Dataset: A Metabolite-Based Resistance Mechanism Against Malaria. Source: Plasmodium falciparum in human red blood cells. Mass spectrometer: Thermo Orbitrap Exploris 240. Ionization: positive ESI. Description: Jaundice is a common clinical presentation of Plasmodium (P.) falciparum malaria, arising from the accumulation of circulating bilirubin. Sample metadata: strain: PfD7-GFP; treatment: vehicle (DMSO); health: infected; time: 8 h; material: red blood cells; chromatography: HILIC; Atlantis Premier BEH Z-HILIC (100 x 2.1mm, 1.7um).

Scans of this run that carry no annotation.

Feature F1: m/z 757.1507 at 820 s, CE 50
545.181;100

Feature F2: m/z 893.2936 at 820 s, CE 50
401.059;91 455.779;100 747.401;98 767.450;98

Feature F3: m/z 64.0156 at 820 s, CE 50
42.592;92 46.435;100

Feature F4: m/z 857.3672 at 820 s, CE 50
110.072;99 129.102;100 151.996;40 357.338;49

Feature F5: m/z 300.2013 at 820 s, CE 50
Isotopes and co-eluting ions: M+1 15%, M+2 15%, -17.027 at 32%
50.801;89 54.712;93 67.450;97 81.240;100 125.620;89
271.187;83

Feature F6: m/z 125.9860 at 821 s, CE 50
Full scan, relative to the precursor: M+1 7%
57.052;41 84.959;54 108.045;100

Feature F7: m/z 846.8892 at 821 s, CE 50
1053.560;99 1261.731;100

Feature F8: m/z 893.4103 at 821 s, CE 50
410.928;100

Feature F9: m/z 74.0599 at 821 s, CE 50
46.065;100 74.060;5

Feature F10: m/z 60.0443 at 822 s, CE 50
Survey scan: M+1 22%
42.034;2 43.018;33 60.044;100

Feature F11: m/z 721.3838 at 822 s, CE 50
84.081;96 86.097;100 91.111;33 110.072;77 329.013;33

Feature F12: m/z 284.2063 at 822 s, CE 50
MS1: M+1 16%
50.844;91 53.501;79 56.725;88 56.743;83 91.600;76
102.206;76 104.705;88 116.972;85 126.463;100

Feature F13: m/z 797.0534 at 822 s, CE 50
538.235;99 584.839;95 754.387;100 767.434;86

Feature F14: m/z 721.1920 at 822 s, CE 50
405.022;71 447.555;70 471.540;67 484.138;68 493.974;74
506.071;67 534.850;69 536.758;71 563.925;75 591.759;67
593.872;67 649.690;100 696.361;68

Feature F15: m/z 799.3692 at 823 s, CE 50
1007.013;83 1199.305;100 3372.476;97 4751.782;87

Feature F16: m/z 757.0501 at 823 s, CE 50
453.972;100

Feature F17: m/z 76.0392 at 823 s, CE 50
46.223;55 46.963;56 65.773;63 68.761;61 76.039;100

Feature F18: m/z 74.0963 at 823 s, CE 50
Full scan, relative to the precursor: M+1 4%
46.065;11 74.096;100

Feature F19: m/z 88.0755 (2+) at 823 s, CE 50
41.208;7 43.018;17 45.937;7 70.065;51 71.049;8
88.076;100 96.549;8 110.709;8 132.328;7 137.703;8
154.282;8

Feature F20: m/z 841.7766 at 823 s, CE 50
443.271;87 538.221;82 767.449;100

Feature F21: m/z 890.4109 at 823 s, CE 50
400.169;32 577.322;33 654.359;100 655.362;49 696.384;40
697.358;52 700.153;34 767.433;59 820.485;42 840.437;45
866.511;49

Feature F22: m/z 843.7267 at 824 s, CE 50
834.711;100

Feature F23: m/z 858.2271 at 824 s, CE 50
110.072;100 129.102;46 135.126;35 148.191;36 208.216;38
321.090;43 663.008;35

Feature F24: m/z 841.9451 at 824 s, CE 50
422.752;74 467.186;81 654.359;85 767.432;100 820.466;94
823.688;80

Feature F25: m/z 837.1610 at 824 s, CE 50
94.515;95 110.071;100 174.543;81 296.197;77 361.530;98

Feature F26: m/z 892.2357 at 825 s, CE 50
110.071;100 120.081;30 129.102;33 136.076;12

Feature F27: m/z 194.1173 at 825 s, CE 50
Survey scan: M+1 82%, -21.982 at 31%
58.065;24 107.050;23 135.044;100 186.096;8 194.118;56

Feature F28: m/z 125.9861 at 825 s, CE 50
79.896;71 82.061;90 84.960;96 108.044;100

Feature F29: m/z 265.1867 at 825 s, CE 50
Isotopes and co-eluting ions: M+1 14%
115.350;61 228.420;100

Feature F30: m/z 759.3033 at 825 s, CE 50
84.081;41 86.096;51 97.897;26 110.071;100 120.081;29
156.119;26 488.063;28

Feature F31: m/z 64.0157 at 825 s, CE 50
42.650;96 43.025;94 43.643;100 55.926;94

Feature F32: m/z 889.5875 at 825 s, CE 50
110.071;100 120.080;39 129.101;29 153.973;28 587.870;27

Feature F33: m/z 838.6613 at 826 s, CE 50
94.111;93 97.472;82 122.005;84 125.610;92 181.658;94
228.486;100 685.426;94

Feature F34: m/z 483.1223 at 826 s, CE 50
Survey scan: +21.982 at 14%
72.583;79 81.620;80 98.444;82 105.533;90 133.391;87
154.441;88 228.417;100 319.738;99

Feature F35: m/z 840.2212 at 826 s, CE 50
95.239;29 110.071;100 129.103;52 155.723;32 228.429;39

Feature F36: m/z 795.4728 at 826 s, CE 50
87.341;77 100.533;81 163.137;87 208.325;79 228.429;100
367.548;87 748.432;80

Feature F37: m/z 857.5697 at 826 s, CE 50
106.635;28 110.072;100 112.996;38 129.102;67 228.421;45
242.470;31

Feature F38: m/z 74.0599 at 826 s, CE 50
46.065;100 74.060;5

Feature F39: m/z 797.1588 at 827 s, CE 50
400.506;63 478.318;62 479.451;57 547.047;61 654.358;100
702.116;64 765.528;96

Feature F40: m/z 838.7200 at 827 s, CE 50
94.516;50 110.072;100 112.657;50 145.365;50 317.059;57
365.820;51

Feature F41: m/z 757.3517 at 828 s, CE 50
585.129;67 728.659;66 757.359;100

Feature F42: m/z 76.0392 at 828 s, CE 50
57.827;100 76.039;100

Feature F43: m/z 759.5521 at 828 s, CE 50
404.838;100 549.051;87

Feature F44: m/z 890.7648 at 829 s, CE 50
445.207;40 484.290;33 524.255;33 538.225;28 546.271;27
553.303;51 652.357;28 654.361;92 693.382;40 726.387;35
736.402;39 749.442;31 767.442;100 768.441;43 772.427;58
807.431;43 836.474;26 866.496;36

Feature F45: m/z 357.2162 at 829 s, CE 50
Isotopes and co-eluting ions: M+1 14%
54.644;89 57.894;85 79.257;82 94.208;89 299.183;100

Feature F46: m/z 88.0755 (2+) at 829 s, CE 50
43.018;22 43.054;9 45.502;8 54.257;9 55.825;9
63.000;9 70.065;57 75.172;9 88.076;100

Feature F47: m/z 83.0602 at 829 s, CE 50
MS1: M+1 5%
42.034;100 83.060;30

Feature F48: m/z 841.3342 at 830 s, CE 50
467.187;70 553.307;59 637.311;56 654.356;89 655.358;66
749.436;58 767.449;100 772.442;56 812.463;68

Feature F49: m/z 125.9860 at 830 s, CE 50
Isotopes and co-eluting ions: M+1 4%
40.815;58 42.286;56 54.623;58 84.960;93 108.045;100
108.158;60

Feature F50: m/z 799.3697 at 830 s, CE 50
795.498;100

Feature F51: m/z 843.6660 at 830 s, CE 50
447.720;97 739.257;100

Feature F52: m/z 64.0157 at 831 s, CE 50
59.052;99 61.261;100

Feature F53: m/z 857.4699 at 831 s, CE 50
93.044;40 110.071;87 129.102;100 169.813;34 193.981;32
402.084;43 567.574;34 664.780;40

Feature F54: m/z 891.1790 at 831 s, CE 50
637.347;54 767.447;100 888.823;66 891.191;49

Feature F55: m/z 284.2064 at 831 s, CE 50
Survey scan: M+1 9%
65.704;86 67.316;74 80.289;71 82.909;70 106.972;75
271.385;100

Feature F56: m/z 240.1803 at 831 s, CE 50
55.369;81 56.224;77 70.072;81 71.967;76 84.462;83
188.225;94 228.425;100

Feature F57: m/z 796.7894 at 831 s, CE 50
1033.639;68 1058.435;60 2339.141;77 5406.356;100

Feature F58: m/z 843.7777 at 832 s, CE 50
561.779;82 737.427;100

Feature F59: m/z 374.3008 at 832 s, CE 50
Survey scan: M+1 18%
71.954;100 109.870;90 262.258;91 279.706;86

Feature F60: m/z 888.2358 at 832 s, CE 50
95.428;38 110.071;100 125.042;41 129.103;46 132.588;32
151.497;34 169.397;35

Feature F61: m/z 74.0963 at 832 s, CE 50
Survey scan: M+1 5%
46.065;10 74.096;100

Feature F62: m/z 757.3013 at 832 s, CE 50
621.098;100

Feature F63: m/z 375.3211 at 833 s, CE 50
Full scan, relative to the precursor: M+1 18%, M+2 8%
125.991;84 132.073;100 146.047;84 311.157;95

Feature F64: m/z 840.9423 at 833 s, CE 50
405.223;33 450.001;31 467.188;48 484.287;36 553.308;36
654.358;79 737.398;33 749.438;49 767.447;100 820.484;43
828.442;44

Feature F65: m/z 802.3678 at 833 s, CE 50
84.044;32 84.081;59 110.072;100 120.081;34 129.102;79

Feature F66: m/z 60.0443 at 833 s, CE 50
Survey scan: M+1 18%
43.018;38 44.050;1 54.004;1 56.551;1 60.044;100

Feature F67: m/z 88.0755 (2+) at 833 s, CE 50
43.018;20 49.852;8 70.065;46 71.049;9 88.076;100
134.796;9 164.369;7

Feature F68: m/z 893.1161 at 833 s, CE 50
480.922;73 767.435;100

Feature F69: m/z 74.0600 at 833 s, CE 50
46.065;100 74.060;6

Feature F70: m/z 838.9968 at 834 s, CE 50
110.071;100 120.081;52 222.792;44

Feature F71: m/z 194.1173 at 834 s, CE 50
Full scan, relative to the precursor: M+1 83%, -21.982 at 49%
58.065;26 96.041;9 107.049;27 135.044;100 194.118;59

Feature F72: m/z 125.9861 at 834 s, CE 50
65.064;40 75.909;37 84.960;74 91.052;40 108.044;100

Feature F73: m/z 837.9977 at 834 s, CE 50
160.726;97 748.959;100 784.932;93

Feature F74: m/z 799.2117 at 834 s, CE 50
568.795;90 654.353;100
